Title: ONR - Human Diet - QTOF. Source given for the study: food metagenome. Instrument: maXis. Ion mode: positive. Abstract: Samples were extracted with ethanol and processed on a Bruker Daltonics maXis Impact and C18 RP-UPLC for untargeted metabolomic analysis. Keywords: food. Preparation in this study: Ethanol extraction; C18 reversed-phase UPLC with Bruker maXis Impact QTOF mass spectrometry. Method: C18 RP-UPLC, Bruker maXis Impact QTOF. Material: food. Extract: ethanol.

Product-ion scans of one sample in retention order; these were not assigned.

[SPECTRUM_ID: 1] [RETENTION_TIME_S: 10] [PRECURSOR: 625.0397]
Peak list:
x 623.0320 rel 18
x 622.0291 rel 100
x 558.0173 rel 4
x 541.0086 rel 1
x 540.0067 rel 12
x 477.9888 rel 4
x 475.9931 rel 3
x 455.9874 rel 2
x 413.9776 rel 1
x 393.9701 rel 3
END

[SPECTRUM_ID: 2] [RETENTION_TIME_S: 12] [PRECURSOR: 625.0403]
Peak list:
x 623.0317 rel 18
x 622.0291 rel 100
x 558.0162 rel 4
x 541.0079 rel 1
x 540.0068 rel 11
x 477.9891 rel 4
x 475.9938 rel 2
x 455.9881 rel 2
x 415.9735 rel 2
x 393.9713 rel 2
END

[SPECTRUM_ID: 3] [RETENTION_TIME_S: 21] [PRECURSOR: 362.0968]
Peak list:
x 261.0268 rel 6
x 219.0168 rel 5
x 203.0522 rel 100
x 185.0418 rel 28
x 182.1152 rel 6
x 170.9969 rel 5
x 158.9968 rel 5
x 145.0494 rel 8
x 127.0385 rel 13
x 85.0288 rel 8
END

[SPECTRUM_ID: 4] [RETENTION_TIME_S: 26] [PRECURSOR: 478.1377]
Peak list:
x 298.0749 rel 10
x 286.0746 rel 4
x 211.0242 rel 4
x 210.0300 rel 11
x 209.0267 rel 100
x 197.0259 rel 5
x 193.0740 rel 5
x 165.0004 rel 8
x 153.0561 rel 5
x 152.0708 rel 4
END

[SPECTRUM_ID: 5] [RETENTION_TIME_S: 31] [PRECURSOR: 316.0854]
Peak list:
x 210.0308 rel 10
x 209.0268 rel 100
x 194.0026 rel 28
x 177.0521 rel 8
x 164.9994 rel 41
x 153.0565 rel 10
x 152.0715 rel 51
x 149.0609 rel 7
x 137.0072 rel 9
x 107.0493 rel 37
END

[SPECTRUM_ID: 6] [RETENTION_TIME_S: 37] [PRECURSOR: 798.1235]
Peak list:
x 623.0314 rel 2
x 622.0279 rel 16
x 365.1087 rel 1
x 178.1060 rel 2
x 177.1011 rel 18
x 162.0788 rel 1
x 161.0783 rel 9
x 160.0755 rel 100
x 132.0804 rel 2
END

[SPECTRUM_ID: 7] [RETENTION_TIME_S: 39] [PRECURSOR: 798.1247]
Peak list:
x 624.0253 rel 2
x 623.0293 rel 5
x 622.0268 rel 16
x 365.1109 rel 6
x 297.0794 rel 2
x 180.0641 rel 2
x 178.1057 rel 2
x 177.1019 rel 16
x 161.0791 rel 12
x 160.0759 rel 100
END

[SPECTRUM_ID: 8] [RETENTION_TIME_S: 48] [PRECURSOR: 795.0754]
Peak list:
x 645.0103 rel 14
x 644.0107 rel 100
x 498.1265 rel 4
x 483.1657 rel 9
x 482.1630 rel 10
x 352.0685 rel 4
x 178.0483 rel 28
x 174.0521 rel 30
x 160.0737 rel 4
END

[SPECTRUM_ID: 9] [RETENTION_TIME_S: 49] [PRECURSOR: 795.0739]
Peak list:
x 646.0068 rel 6
x 645.0133 rel 14
x 644.0114 rel 100
x 622.0239 rel 8
x 602.0297 rel 5
x 482.1610 rel 13
x 352.0711 rel 8
x 178.0472 rel 34
x 174.0537 rel 23
x 160.0771 rel 5
END

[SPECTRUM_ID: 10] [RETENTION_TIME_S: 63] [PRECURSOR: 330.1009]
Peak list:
x 224.0459 rel 17
x 223.0419 rel 100
x 208.0198 rel 20
x 192.0742 rel 7
x 190.0079 rel 9
x 179.0135 rel 10
x 167.0709 rel 7
x 163.0200 rel 7
x 151.0219 rel 9
x 149.0622 rel 6
END

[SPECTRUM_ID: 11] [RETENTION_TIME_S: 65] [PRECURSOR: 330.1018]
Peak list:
x 224.0450 rel 12
x 223.0427 rel 100
x 208.0215 rel 15
x 193.0359 rel 6
x 191.0668 rel 8
x 190.0082 rel 8
x 179.0175 rel 20
x 162.0134 rel 8
x 151.0232 rel 7
x 149.0587 rel 6
END

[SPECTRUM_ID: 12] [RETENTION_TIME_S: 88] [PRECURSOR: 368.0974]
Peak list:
x 223.0402 rel 9
x 211.0485 rel 6
x 207.0480 rel 9
x 206.0440 rel 100
x 188.0379 rel 9
x 181.0895 rel 5
x 178.0509 rel 28
x 160.0384 rel 22
END

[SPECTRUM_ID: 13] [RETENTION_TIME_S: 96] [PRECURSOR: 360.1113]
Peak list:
x 224.1040 rel 89
x 196.1088 rel 55
x 195.1021 rel 48
x 193.0851 rel 15
x 182.0898 rel 18
x 181.0862 rel 100
x 176.0831 rel 19
x 175.0737 rel 11
x 168.0782 rel 25
x 149.0587 rel 11
END

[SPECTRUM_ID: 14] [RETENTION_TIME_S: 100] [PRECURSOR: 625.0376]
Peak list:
x 623.0320 rel 18
x 622.0290 rel 100
x 558.0175 rel 3
x 540.0060 rel 11
x 477.9897 rel 4
x 475.9940 rel 2
x 455.9878 rel 2
x 413.9799 rel 2
x 393.9705 rel 2
x 331.9535 rel 2
END

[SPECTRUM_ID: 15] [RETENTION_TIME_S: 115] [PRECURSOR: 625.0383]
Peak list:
x 623.0321 rel 18
x 622.0287 rel 100
x 558.0168 rel 4
x 540.0067 rel 12
x 477.9900 rel 5
x 475.9931 rel 2
x 455.9875 rel 2
x 415.9740 rel 1
x 393.9705 rel 3
x 331.9526 rel 1
END

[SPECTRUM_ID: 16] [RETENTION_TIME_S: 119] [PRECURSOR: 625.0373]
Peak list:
x 623.0316 rel 18
x 622.0286 rel 100
x 558.0158 rel 3
x 540.0062 rel 11
x 477.9895 rel 4
x 475.9938 rel 2
x 455.9885 rel 2
x 415.9740 rel 2
x 413.9777 rel 1
x 393.9712 rel 2
END

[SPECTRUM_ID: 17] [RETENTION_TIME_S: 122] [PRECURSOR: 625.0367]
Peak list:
x 623.0317 rel 17
x 622.0287 rel 100
x 558.0165 rel 3
x 541.0093 rel 1
x 540.0057 rel 12
x 477.9893 rel 5
x 475.9945 rel 2
x 455.9888 rel 2
x 415.9716 rel 1
x 393.9707 rel 3
END

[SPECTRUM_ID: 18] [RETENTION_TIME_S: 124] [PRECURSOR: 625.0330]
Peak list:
x 623.0322 rel 18
x 622.0286 rel 100
x 558.0176 rel 4
x 541.0089 rel 2
x 540.0062 rel 11
x 477.9899 rel 4
x 475.9927 rel 2
x 455.9886 rel 2
x 413.9756 rel 2
x 393.9708 rel 2
END

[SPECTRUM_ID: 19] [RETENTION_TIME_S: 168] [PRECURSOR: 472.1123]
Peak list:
x 469.1681 rel 17
x 323.0739 rel 8
x 291.0872 rel 34
x 219.0173 rel 15
x 207.0650 rel 14
x 201.0052 rel 9
x 165.0551 rel 30
x 147.0441 rel 14
x 139.0390 rel 100
x 123.0449 rel 29
END

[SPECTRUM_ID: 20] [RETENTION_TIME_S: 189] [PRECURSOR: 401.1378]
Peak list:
x 265.1309 rel 47
x 237.0582 rel 15
x 222.1123 rel 46
x 208.1017 rel 15
x 207.1008 rel 85
x 206.0936 rel 100
x 192.0747 rel 12
x 191.0702 rel 84
x 176.0825 rel 39
x 175.0752 rel 37
END

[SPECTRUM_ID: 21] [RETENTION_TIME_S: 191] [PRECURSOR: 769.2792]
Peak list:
x 429.1142 rel 10
x 386.1466 rel 23
x 385.1425 rel 100
x 327.1128 rel 8
x 326.1064 rel 68
x 314.1037 rel 29
x 237.0590 rel 56
x 227.0755 rel 16
x 225.0587 rel 11
x 181.0860 rel 31
END

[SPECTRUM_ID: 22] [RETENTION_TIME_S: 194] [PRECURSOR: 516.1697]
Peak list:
x 370.1162 rel 14
x 250.0679 rel 5
x 225.0107 rel 6
x 209.0633 rel 14
x 208.0592 rel 66
x 191.0558 rel 7
x 190.0503 rel 39
x 163.0576 rel 6
x 162.0554 rel 100
x 85.0302 rel 4
END

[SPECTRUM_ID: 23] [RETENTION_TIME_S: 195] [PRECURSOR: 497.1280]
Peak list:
x 497.1255 rel 100
x 393.1280 rel 4
x 333.1181 rel 3
x 317.0855 rel 14
x 311.1320 rel 3
x 269.0925 rel 3
x 230.0407 rel 3
x 139.0409 rel 3
x 110.0709 rel 3
END

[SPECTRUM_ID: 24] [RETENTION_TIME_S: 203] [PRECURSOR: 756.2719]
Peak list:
x 633.1995 rel 7
x 487.1417 rel 7
x 472.1573 rel 6
x 471.1525 rel 21
x 325.0906 rel 16
x 309.0944 rel 4
x 291.0875 rel 7
x 181.0483 rel 5
x 164.0427 rel 7
x 163.0386 rel 100
END

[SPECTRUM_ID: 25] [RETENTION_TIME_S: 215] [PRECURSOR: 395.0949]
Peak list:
x 395.0958 rel 100
x 393.2073 rel 61
x 261.0779 rel 6
x 219.0637 rel 22
x 162.9967 rel 5
x 119.0523 rel 5
END

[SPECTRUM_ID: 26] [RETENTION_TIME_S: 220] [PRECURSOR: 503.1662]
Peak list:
x 316.0792 rel 1
x 270.0761 rel 1
x 262.0709 rel 1
x 209.0635 rel 1
x 208.0604 rel 11
x 191.0520 rel 3
x 190.0500 rel 24
x 163.0575 rel 10
x 162.0550 rel 100
x 109.0279 rel 2
END

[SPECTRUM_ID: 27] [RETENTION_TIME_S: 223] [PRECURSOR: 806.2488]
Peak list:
x 806.2482 rel 100
x 644.0071 rel 5
x 588.1067 rel 5
x 498.1331 rel 17
x 163.0381 rel 6
END

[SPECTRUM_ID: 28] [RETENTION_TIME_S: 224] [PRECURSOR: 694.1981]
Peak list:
x 352.1011 rel 10
x 334.0899 rel 8
x 316.0830 rel 11
x 209.0622 rel 10
x 208.0601 rel 57
x 191.0519 rel 9
x 190.0494 rel 75
x 163.0561 rel 9
x 163.0404 rel 8
x 162.0547 rel 100
END

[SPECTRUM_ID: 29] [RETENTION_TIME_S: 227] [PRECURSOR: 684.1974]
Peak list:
x 539.2112 rel 6
x 521.1977 rel 8
x 369.1175 rel 9
x 351.1048 rel 8
x 298.0728 rel 13
x 210.0319 rel 6
x 209.0267 rel 26
x 208.0664 rel 16
x 207.0655 rel 100
x 175.0385 rel 6
END

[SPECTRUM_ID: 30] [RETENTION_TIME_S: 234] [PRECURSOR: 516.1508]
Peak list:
x 513.1893 rel 7
x 489.0712 rel 5
x 192.0657 rel 9
x 181.0507 rel 15
x 174.0551 rel 38
x 163.0383 rel 7
x 147.0660 rel 8
x 146.0601 rel 100
END

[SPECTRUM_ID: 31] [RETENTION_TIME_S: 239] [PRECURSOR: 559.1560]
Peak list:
x 334.0879 rel 3
x 316.0826 rel 5
x 262.0729 rel 5
x 209.0633 rel 3
x 208.0607 rel 16
x 191.0539 rel 6
x 190.0495 rel 30
x 163.0567 rel 10
x 162.0551 rel 100
x 109.0273 rel 3
END

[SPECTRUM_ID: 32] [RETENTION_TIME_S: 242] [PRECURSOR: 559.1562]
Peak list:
x 262.0674 rel 3
x 209.0625 rel 2
x 208.0600 rel 18
x 191.0542 rel 3
x 190.0497 rel 29
x 164.0620 rel 2
x 163.0575 rel 11
x 162.0548 rel 100
x 139.0375 rel 3
x 109.0298 rel 4
END

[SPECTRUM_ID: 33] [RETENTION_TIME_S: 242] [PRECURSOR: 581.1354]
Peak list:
x 581.1362 rel 100
x 374.0876 rel 10
x 230.0421 rel 4
x 147.0782 rel 5
END

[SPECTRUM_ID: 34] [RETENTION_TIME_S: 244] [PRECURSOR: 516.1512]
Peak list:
x 334.0948 rel 2
x 209.0606 rel 2
x 208.0607 rel 11
x 191.0526 rel 2
x 190.0500 rel 23
x 177.0570 rel 2
x 163.0588 rel 9
x 162.0551 rel 100
x 147.0435 rel 3
x 109.0296 rel 3
END

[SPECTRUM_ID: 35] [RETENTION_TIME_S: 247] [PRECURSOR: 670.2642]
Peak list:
x 623.0283 rel 13
x 622.0263 rel 100
x 540.0023 rel 8
x 523.2103 rel 6
x 506.1998 rel 7
x 505.1955 rel 17
x 420.1789 rel 8
x 332.0886 rel 5
x 177.0530 rel 5
x 163.0385 rel 8
END

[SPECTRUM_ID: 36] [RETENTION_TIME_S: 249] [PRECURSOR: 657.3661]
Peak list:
x 657.3662 rel 100
x 655.1643 rel 11
x 323.0751 rel 7
x 322.0680 rel 4
x 274.1041 rel 5
x 207.0667 rel 9
x 145.0593 rel 7
x 99.0560 rel 5
END

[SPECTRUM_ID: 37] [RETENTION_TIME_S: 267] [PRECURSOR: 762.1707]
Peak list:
x 567.1273 rel 37
x 494.1148 rel 18
x 493.1111 rel 100
x 434.0927 rel 15
x 433.0897 rel 70
x 413.0628 rel 22
x 295.0583 rel 46
x 273.0760 rel 23
x 181.0483 rel 19
x 147.0446 rel 13
END

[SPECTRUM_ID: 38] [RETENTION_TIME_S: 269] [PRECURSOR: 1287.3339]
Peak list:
x 743.1953 rel 54
x 546.1481 rel 27
x 545.1447 rel 76
x 421.0914 rel 37
x 409.0931 rel 37
x 393.0970 rel 34
x 391.0831 rel 56
x 377.1020 rel 28
x 273.0756 rel 100
x 231.0649 rel 76
END

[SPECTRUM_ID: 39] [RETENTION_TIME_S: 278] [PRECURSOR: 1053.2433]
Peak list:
x 1053.2434 rel 100
x 783.1859 rel 5
x 782.1771 rel 16
x 781.1761 rel 33
x 766.1790 rel 5
x 765.1855 rel 12
x 721.1497 rel 7
x 583.1195 rel 11
x 493.1160 rel 4
x 273.0783 rel 4
END

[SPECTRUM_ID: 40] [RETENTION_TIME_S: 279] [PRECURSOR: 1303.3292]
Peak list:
x 743.1973 rel 43
x 545.1434 rel 40
x 471.1301 rel 33
x 421.0922 rel 47
x 409.0903 rel 51
x 393.0947 rel 47
x 391.0815 rel 55
x 273.0760 rel 100
x 231.0659 rel 70
x 123.0449 rel 44
END

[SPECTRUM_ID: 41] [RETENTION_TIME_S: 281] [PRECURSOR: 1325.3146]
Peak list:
x 1325.3081 rel 100
x 1054.2256 rel 6
x 1053.2430 rel 12
x 855.1926 rel 9
x 783.1841 rel 7
x 782.1757 rel 19
x 781.1682 rel 23
x 765.1887 rel 10
x 567.1194 rel 6
x 273.0768 rel 8
END

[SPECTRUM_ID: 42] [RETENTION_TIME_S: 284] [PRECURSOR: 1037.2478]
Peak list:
x 1037.2462 rel 100
x 767.1864 rel 5
x 766.1829 rel 22
x 765.1790 rel 48
x 706.1655 rel 5
x 705.1592 rel 12
x 567.1289 rel 7
x 493.1108 rel 6
x 273.0756 rel 9
x 123.0438 rel 6
END

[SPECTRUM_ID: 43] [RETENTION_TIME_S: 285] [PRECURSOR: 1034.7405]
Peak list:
x 883.1890 rel 13
x 766.1872 rel 31
x 765.1794 rel 100
x 705.1619 rel 22
x 567.1298 rel 19
x 391.0809 rel 11
x 273.0755 rel 22
x 231.0656 rel 13
x 181.0488 rel 10
x 123.0425 rel 13
END

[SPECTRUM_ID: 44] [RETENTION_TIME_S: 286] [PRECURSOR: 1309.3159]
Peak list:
x 1309.3168 rel 100
x 1156.2590 rel 7
x 1155.2543 rel 7
x 1037.2520 rel 16
x 839.1965 rel 11
x 766.1824 rel 18
x 765.1782 rel 40
x 567.1259 rel 19
x 391.0838 rel 7
x 273.0774 rel 13
END

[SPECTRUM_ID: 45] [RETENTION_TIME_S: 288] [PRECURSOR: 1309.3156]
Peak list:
x 1309.3159 rel 100
x 1155.2574 rel 9
x 1038.2417 rel 12
x 1037.2455 rel 26
x 839.2044 rel 9
x 767.2021 rel 8
x 766.1859 rel 14
x 765.1799 rel 50
x 273.0741 rel 9
x 123.0435 rel 9
END

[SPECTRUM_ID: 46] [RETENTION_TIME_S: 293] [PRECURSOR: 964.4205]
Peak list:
x 576.2463 rel 29
x 558.2365 rel 33
x 389.1825 rel 37
x 344.1624 rel 22
x 292.1292 rel 31
x 285.1221 rel 29
x 257.1285 rel 48
x 205.0972 rel 100
x 188.0715 rel 55
x 136.0778 rel 24
END

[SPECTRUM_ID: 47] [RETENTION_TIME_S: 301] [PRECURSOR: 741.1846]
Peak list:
x 432.3155 rel 6
x 413.3095 rel 7
x 409.0919 rel 18
x 284.0620 rel 13
x 283.0587 rel 29
x 272.0617 rel 8
x 271.2059 rel 6
x 271.0595 rel 100
x 181.0496 rel 10
x 139.0417 rel 7
END

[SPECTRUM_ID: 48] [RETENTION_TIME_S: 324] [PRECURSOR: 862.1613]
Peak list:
x 645.0176 rel 16
x 644.0095 rel 84
x 243.1474 rel 5
x 242.1461 rel 7
x 241.1413 rel 100
x 183.0714 rel 3
x 181.0513 rel 4
END

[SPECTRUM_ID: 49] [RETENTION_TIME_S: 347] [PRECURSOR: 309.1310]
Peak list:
x 309.1312 rel 100
x 237.0987 rel 31
x 223.0887 rel 5
x 219.0910 rel 24
x 202.0880 rel 4
x 201.0802 rel 27
x 183.0670 rel 13
END

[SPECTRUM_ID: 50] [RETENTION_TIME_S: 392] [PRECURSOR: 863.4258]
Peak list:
x 863.4243 rel 100
x 863.3089 rel 4
END

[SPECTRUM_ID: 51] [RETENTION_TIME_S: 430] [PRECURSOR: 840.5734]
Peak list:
x 546.3414 rel 8
x 545.3413 rel 32
x 544.3384 rel 100
x 542.3167 rel 7
x 486.2662 rel 15
x 485.2661 rel 60
x 483.2569 rel 4
x 339.2898 rel 12
x 146.9817 rel 25
x 86.0956 rel 3
END

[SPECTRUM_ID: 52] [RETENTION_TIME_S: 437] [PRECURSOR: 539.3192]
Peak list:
x 539.3198 rel 100
x 501.1988 rel 1
x 485.2668 rel 10
x 339.2890 rel 4
x 337.2068 rel 1
x 220.9569 rel 1
x 184.0735 rel 2
x 146.9803 rel 2
x 104.1065 rel 8
x 86.0975 rel 1
END

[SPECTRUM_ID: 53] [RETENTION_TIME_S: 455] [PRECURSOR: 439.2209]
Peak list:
x 439.2226 rel 66
x 340.2898 rel 12
x 339.2900 rel 100
x 247.2401 rel 10
x 176.9914 rel 26
x 155.0103 rel 24
x 121.1038 rel 9
x 98.9846 rel 15
x 97.1014 rel 10
x 81.0708 rel 9
END

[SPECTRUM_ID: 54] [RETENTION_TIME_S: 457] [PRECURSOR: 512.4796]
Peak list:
x 512.4774 rel 85
x 495.4538 rel 5
x 400.3948 rel 5
x 383.3583 rel 6
x 371.2140 rel 4
x 353.2002 rel 5
x 341.2050 rel 6
x 326.3042 rel 9
x 171.1582 rel 14
x 170.1532 rel 100
END

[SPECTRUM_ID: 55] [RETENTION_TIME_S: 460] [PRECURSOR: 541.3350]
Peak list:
x 541.3347 rel 100
x 503.2168 rel 3
x 487.2814 rel 14
x 485.2615 rel 3
x 341.2996 rel 2
x 341.2024 rel 2
x 256.2726 rel 2
x 198.9773 rel 2
x 146.9826 rel 4
x 104.1085 rel 5
END

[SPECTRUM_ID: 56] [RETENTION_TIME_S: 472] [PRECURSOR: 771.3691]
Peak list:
x 771.3663 rel 54
x 305.0083 rel 6
x 288.9897 rel 5
x 286.9904 rel 95
x 283.0162 rel 9
x 184.0737 rel 100
END

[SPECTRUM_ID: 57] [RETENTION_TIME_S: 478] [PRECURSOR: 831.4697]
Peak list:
x 831.4730 rel 100
x 829.0056 rel 2
x 776.5820 rel 2
x 669.4196 rel 2
x 659.3854 rel 1
x 576.2496 rel 2
x 575.2254 rel 9
x 313.2778 rel 2
x 229.1470 rel 2
x 184.0725 rel 7
END

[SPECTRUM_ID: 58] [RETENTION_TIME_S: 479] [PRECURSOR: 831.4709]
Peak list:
x 831.4708 rel 100
x 669.4294 rel 2
x 659.3506 rel 1
x 652.5999 rel 2
x 576.2378 rel 2
x 575.5032 rel 2
x 575.2329 rel 7
x 507.4052 rel 2
x 313.2762 rel 2
x 184.0720 rel 7
END

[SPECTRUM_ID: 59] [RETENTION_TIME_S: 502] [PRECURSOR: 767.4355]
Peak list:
x 509.4061 rel 11
x 508.4081 rel 39
x 507.4057 rel 100
x 313.2782 rel 6
x 269.1746 rel 6
x 239.2367 rel 9
x 195.1395 rel 10
x 184.0717 rel 6
x 159.1183 rel 6
x 149.1318 rel 12
END

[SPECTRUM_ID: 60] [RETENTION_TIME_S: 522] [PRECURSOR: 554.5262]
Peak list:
x 554.5261 rel 100
x 551.6312 rel 5
x 551.3334 rel 4
x 382.3707 rel 5
x 157.1417 rel 5
x 156.1381 rel 61
END

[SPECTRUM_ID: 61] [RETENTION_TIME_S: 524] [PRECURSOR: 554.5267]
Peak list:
x 554.5239 rel 100
x 513.2749 rel 10
x 419.1892 rel 26
x 404.3076 rel 10
x 156.1382 rel 72
END

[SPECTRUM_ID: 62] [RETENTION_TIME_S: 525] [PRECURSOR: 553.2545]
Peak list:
x 553.2570 rel 100
x 550.6307 rel 5
x 420.1852 rel 3
x 419.1830 rel 9
x 157.1430 rel 4
x 156.1376 rel 16
END

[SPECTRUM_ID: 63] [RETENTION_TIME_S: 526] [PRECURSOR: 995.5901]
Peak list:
x 995.5906 rel 100
x 576.5118 rel 5
x 366.1443 rel 9
x 274.0912 rel 5
x 204.0911 rel 5
END

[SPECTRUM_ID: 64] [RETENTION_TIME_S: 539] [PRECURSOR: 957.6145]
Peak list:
x 616.5024 rel 40
x 615.4974 rel 90
x 598.4896 rel 14
x 597.4886 rel 28
x 338.2765 rel 19
x 337.2731 rel 100
x 336.2622 rel 21
x 335.2581 rel 79
x 261.2206 rel 37
x 243.2109 rel 11
END

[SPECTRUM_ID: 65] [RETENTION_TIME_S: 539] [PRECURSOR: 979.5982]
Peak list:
x 979.5959 rel 100
x 809.6483 rel 2
x 750.5829 rel 2
x 699.3601 rel 4
x 683.3602 rel 3
x 617.5106 rel 1
x 575.4991 rel 3
x 339.2883 rel 1
x 307.2840 rel 1
x 306.2786 rel 7
END

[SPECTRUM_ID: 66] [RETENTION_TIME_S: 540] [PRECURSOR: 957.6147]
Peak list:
x 616.5004 rel 32
x 615.5004 rel 79
x 598.4997 rel 9
x 597.4892 rel 40
x 338.2798 rel 17
x 337.2743 rel 100
x 336.2623 rel 12
x 335.2575 rel 68
x 262.2282 rel 9
x 261.2217 rel 38
END

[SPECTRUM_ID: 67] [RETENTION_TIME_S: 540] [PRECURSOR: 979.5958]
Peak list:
x 979.5947 rel 100
x 809.6473 rel 4
x 699.3531 rel 3
x 576.5099 rel 5
x 575.5057 rel 11
x 339.2896 rel 4
x 337.2744 rel 3
x 308.2933 rel 3
x 307.2796 rel 6
x 306.2791 rel 10
END

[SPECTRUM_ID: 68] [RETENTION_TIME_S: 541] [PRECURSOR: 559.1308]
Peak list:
x 559.1310 rel 100
x 357.0667 rel 2
x 356.0647 rel 2
x 355.0680 rel 2
x 301.0522 rel 2
x 299.0612 rel 3
x 281.0495 rel 2
x 225.0587 rel 4
x 223.0672 rel 4
END

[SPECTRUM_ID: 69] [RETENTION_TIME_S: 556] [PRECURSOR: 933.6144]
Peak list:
x 592.5013 rel 15
x 591.4976 rel 26
x 574.4902 rel 11
x 573.4865 rel 31
x 336.2628 rel 14
x 335.2584 rel 85
x 314.2778 rel 18
x 313.2733 rel 100
x 262.2271 rel 8
x 261.2210 rel 53
END

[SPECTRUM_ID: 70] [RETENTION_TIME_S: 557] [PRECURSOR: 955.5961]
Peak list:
x 955.5970 rel 100
x 700.3636 rel 1
x 699.3581 rel 3
x 659.3623 rel 2
x 614.4830 rel 2
x 613.4822 rel 1
x 355.2890 rel 2
x 337.2747 rel 1
x 313.2768 rel 3
x 184.0742 rel 2
END

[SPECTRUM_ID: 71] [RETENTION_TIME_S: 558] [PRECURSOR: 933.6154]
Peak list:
x 592.5072 rel 11
x 591.4973 rel 20
x 574.4919 rel 15
x 573.4907 rel 30
x 336.2625 rel 15
x 335.2582 rel 78
x 314.2769 rel 23
x 313.2746 rel 100
x 261.2223 rel 58
x 243.2121 rel 7
END

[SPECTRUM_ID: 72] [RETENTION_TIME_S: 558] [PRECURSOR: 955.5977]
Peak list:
x 955.5950 rel 100
x 699.3608 rel 7
x 659.3627 rel 3
x 614.4832 rel 6
x 613.4785 rel 11
x 351.2521 rel 8
x 337.2741 rel 9
x 277.2168 rel 10
x 184.0743 rel 12
x 151.1117 rel 3
END

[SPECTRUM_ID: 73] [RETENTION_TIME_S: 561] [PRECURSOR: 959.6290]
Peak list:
x 957.6039 rel 21
x 956.5999 rel 62
x 955.5959 rel 41
x 618.5176 rel 18
x 617.5118 rel 42
x 599.5023 rel 25
x 339.2899 rel 100
x 336.2601 rel 22
x 335.2576 rel 73
x 261.2214 rel 31
END

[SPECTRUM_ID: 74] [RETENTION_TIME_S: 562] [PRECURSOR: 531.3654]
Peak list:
x 531.3645 rel 100
x 529.4114 rel 5
x 195.0992 rel 3
x 184.0754 rel 2
END

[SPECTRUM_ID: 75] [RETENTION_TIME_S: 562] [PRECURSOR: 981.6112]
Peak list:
x 981.6121 rel 100
x 577.5081 rel 3
x 576.5191 rel 3
x 575.5045 rel 10
x 355.2867 rel 6
x 339.2921 rel 6
x 308.2921 rel 2
x 307.2869 rel 3
x 306.2791 rel 16
x 184.0709 rel 3
END

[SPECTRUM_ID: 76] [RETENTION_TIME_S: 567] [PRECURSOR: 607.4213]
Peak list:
x 605.5447 rel 9
x 604.5397 rel 11
x 313.2704 rel 6
x 283.2652 rel 5
x 277.2160 rel 7
x 236.2365 rel 5
x 178.0608 rel 20
x 177.0546 rel 100
x 145.0280 rel 18
x 95.0865 rel 9
END

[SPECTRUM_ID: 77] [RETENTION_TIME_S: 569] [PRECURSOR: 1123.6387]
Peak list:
x 1123.6383 rel 100
x 979.6027 rel 1
x 956.6125 rel 1
x 955.6022 rel 2
x 845.4105 rel 2
x 843.4009 rel 2
x 597.4036 rel 1
x 423.3080 rel 1
x 336.2598 rel 1
END

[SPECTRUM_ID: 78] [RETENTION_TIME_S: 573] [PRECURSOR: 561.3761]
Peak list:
x 561.3748 rel 100
x 559.5127 rel 11
x 559.4163 rel 8
x 558.3888 rel 7
x 310.3204 rel 6
x 282.2908 rel 5
x 262.2511 rel 5
x 225.1127 rel 5
x 191.0829 rel 4
END

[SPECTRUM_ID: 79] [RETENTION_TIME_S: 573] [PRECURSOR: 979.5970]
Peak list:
x 979.5971 rel 100
x 810.6711 rel 1
x 809.6536 rel 1
x 700.3594 rel 1
x 699.3574 rel 4
x 576.5101 rel 1
x 575.5070 rel 2
x 307.2791 rel 1
x 306.2814 rel 3
x 261.2193 rel 1
END

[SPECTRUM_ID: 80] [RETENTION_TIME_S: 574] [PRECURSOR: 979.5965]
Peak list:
x 979.5964 rel 100
x 817.5618 rel 2
x 809.6457 rel 1
x 700.3512 rel 2
x 699.3573 rel 8
x 576.5156 rel 1
x 575.5049 rel 3
x 308.2964 rel 1
x 307.2836 rel 1
x 306.2813 rel 5
END

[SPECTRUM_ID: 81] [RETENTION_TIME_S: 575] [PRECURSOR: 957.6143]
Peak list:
x 681.3467 rel 22
x 615.4982 rel 9
x 354.2719 rel 16
x 353.2686 rel 59
x 336.2598 rel 8
x 335.2603 rel 19
x 262.2238 rel 23
x 261.2215 rel 100
x 243.2106 rel 21
x 163.1475 rel 10
END

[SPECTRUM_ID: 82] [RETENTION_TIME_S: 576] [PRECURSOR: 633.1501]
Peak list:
x 633.1496 rel 100
x 631.4567 rel 5
x 357.0688 rel 5
x 356.0635 rel 4
x 355.0659 rel 5
x 337.2711 rel 4
x 301.0571 rel 4
x 300.0602 rel 4
x 299.0599 rel 4
x 285.0137 rel 4
END

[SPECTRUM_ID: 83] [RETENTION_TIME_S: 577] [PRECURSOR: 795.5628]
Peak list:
x 737.5283 rel 10
x 737.4792 rel 21
x 615.5016 rel 24
x 613.4776 rel 21
x 599.4348 rel 17
x 597.4895 rel 12
x 337.2744 rel 46
x 335.2564 rel 28
x 261.2232 rel 10
x 184.0742 rel 100
END

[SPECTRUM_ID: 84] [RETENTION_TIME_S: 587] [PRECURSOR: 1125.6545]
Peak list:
x 1125.6541 rel 100
x 846.4114 rel 1
x 845.4185 rel 3
x 337.2766 rel 1
END

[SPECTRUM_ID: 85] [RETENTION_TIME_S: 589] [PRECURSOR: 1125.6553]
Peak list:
x 1125.6531 rel 100
x 847.4269 rel 1
x 846.4207 rel 2
x 845.4169 rel 3
x 339.2851 rel 1
x 338.2765 rel 1
x 337.2776 rel 1
END

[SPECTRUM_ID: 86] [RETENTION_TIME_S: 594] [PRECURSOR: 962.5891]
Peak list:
x 962.5887 rel 100
x 799.5315 rel 2
x 684.3657 rel 3
x 683.3607 rel 7
x 682.3468 rel 2
x 681.3459 rel 7
END

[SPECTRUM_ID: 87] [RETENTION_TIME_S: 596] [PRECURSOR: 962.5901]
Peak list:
x 962.5884 rel 100
x 736.5366 rel 4
x 684.3694 rel 3
x 683.3661 rel 5
x 682.3445 rel 3
x 681.3421 rel 9
x 354.2676 rel 3
x 353.2697 rel 9
x 261.2214 rel 14
x 243.2119 rel 5
END

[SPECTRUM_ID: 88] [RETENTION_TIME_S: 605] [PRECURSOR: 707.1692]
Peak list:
x 707.1682 rel 100
x 705.5266 rel 5
x 361.0258 rel 2
x 357.0707 rel 6
x 356.0707 rel 4
x 355.0688 rel 4
x 299.0627 rel 3
x 285.0099 rel 2
x 223.0651 rel 4
x 184.0736 rel 4
END

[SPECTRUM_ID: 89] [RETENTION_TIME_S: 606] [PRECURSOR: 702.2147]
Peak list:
x 359.0285 rel 21
x 356.0720 rel 19
x 355.0724 rel 60
x 299.0615 rel 26
x 285.0098 rel 22
x 281.0514 rel 19
x 263.2567 rel 52
x 262.2529 rel 100
x 223.0652 rel 24
x 184.0733 rel 31
END

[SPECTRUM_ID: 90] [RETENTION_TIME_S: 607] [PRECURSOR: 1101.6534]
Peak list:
x 1101.6527 rel 100
x 937.5964 rel 1
x 901.7256 rel 1
x 846.4190 rel 1
x 845.4174 rel 2
x 845.3555 rel 1
x 821.4307 rel 1
x 738.5492 rel 1
END

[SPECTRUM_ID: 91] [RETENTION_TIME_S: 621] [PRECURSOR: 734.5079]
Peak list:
x 545.3028 rel 2
x 419.1934 rel 2
x 329.2598 rel 3
x 328.2567 rel 20
x 327.2532 rel 100
x 201.1475 rel 1
x 184.0729 rel 2
x 128.1158 rel 2
x 127.1117 rel 25
x 109.1014 rel 3
END

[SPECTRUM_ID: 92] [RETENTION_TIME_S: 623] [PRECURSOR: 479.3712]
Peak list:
x 479.3706 rel 100
x 477.2820 rel 8
x 477.2256 rel 5
x 439.3169 rel 11
x 293.1326 rel 6
x 173.0233 rel 4
x 123.0435 rel 7
END

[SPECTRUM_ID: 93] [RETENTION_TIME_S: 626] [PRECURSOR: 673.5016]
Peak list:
x 673.5016 rel 100
x 671.4810 rel 10
x 670.4732 rel 2
x 479.3697 rel 3
x 391.2519 rel 2
x 375.2510 rel 2
x 339.2872 rel 2
x 337.2369 rel 3
x 335.2210 rel 4
x 147.1129 rel 2
END

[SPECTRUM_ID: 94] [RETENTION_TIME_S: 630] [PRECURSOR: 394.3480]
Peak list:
x 394.3484 rel 100
x 322.2519 rel 2
x 265.2733 rel 2
x 264.2683 rel 9
x 236.2360 rel 6
x 223.0905 rel 2
x 184.0736 rel 18
x 134.0960 rel 18
x 124.9982 rel 2
END

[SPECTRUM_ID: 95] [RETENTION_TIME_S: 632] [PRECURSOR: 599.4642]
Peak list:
x 599.4655 rel 100
x 597.4537 rel 6
x 596.4883 rel 5
x 409.3486 rel 4
x 322.2387 rel 4
x 321.2398 rel 13
x 319.2243 rel 2
x 315.1928 rel 2
x 314.2758 rel 3
x 313.2747 rel 2
END

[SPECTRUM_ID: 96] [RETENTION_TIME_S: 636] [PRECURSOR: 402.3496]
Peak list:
x 402.3492 rel 53
x 191.1069 rel 7
x 178.0946 rel 10
x 177.0911 rel 85
x 163.0753 rel 12
x 150.0675 rel 15
x 138.0668 rel 46
x 137.0596 rel 100
x 136.0517 rel 36
x 108.0573 rel 5
END

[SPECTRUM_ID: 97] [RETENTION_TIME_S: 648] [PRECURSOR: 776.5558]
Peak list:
x 617.5127 rel 8
x 356.2883 rel 29
x 355.2849 rel 100
x 338.2781 rel 8
x 337.2733 rel 34
x 328.2555 rel 12
x 327.2536 rel 47
x 184.0743 rel 49
x 155.1416 rel 11
x 127.1117 rel 27
END

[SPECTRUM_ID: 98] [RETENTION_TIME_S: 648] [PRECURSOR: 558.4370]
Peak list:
x 544.5092 rel 30
x 521.3849 rel 11
x 356.2888 rel 25
x 355.2842 rel 100
x 328.2587 rel 17
x 327.2529 rel 65
x 282.2809 rel 22
x 264.2670 rel 14
x 155.1422 rel 21
x 127.1122 rel 57
END

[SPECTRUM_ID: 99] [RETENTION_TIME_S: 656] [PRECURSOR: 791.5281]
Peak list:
x 791.5278 rel 100
x 616.5037 rel 2
x 615.4982 rel 5
x 536.2927 rel 4
x 535.2870 rel 14
x 513.3002 rel 1
x 512.2900 rel 2
x 511.2856 rel 10
x 507.2851 rel 2
x 184.0726 rel 8
END

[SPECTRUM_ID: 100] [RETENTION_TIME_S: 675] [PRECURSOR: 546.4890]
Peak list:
x 546.4897 rel 12
x 383.3153 rel 8
x 377.2672 rel 5
x 355.2839 rel 11
x 155.1426 rel 4
x 155.0894 rel 4
x 154.0854 rel 36
x 138.0636 rel 7
x 137.0601 rel 100
x 127.1140 rel 4
END
